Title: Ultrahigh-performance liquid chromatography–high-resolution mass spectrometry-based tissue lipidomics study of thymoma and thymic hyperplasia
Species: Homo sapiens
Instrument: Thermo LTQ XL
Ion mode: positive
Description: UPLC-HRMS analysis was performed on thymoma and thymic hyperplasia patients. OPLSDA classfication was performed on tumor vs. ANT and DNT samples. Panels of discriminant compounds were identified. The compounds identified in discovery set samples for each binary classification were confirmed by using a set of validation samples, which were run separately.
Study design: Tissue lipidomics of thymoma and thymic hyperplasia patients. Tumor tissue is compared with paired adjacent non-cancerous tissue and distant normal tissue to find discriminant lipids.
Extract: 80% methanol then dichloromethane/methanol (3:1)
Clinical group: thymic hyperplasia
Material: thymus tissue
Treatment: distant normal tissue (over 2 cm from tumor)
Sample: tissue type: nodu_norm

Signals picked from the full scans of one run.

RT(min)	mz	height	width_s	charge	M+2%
17.06	283.354	3.9e3	9	-	-
17.06	384.934	3.8e3	10	-	-
17.06	769.694	3.7e3	12	-	-
17.06	362.327	2.7e3	23	-	-
17.08	855.741	3.0e4	13	1	-
17.08	442.400	1.9e4	13	-	-
17.08	858.791	1.2e4	4	-	-
17.08	876.910	1.2e4	7	-	-
17.08	385.341	1.1e4	12	-	-
17.08	902.899	7.3e3	14	-	-
17.08	902.703	6.1e3	7	-	-
17.08	200.157	4.0e3	8	-	-
17.08	854.801	3.9e3	8	-	-
17.08	947.874	3.5e3	7	-	-
17.08	682.486	3.4e3	13	-	-
17.10	429.417	1.1e4	19	-	-
17.10	966.241	7.5e3	17	-	-
17.10	339.337	5.5e3	21	-	-
17.10	899.748	5.1e3	13	-	-
17.10	237.112	4.5e3	15	-	-
17.11	919.850	1.1e4	17	-	-
17.11	899.736	1.0e4	13	-	-
17.11	905.812	1.0e4	11	-	-
17.11	832.774	5.9e3	7	-	-
17.11	283.645	3.9e3	15	-	-
17.13	384.323	9.6e3	18	-	-
17.13	877.726	7.6e3	14	-	-
17.13	789.677	6.0e3	8	-	-
17.13	857.749	5.7e3	12	-	-
17.13	986.911	4.6e3	8	-	-
17.13	125.071	3.5e3	40	-	-
17.13	736.545	2.8e3	10	-	-
17.14	429.369	1.1e4	10	-	-
17.16	876.858	1.2e4	9	-	-
17.16	877.773	1.1e4	6	-	-
17.16	385.342	9.0e3	7	-	-
17.16	834.791	4.3e3	16	-	-
17.16	466.399	2.9e3	10	-	-
17.17	429.389	6.2e3	10	-	-
17.17	256.176	4.0e3	12	-	-
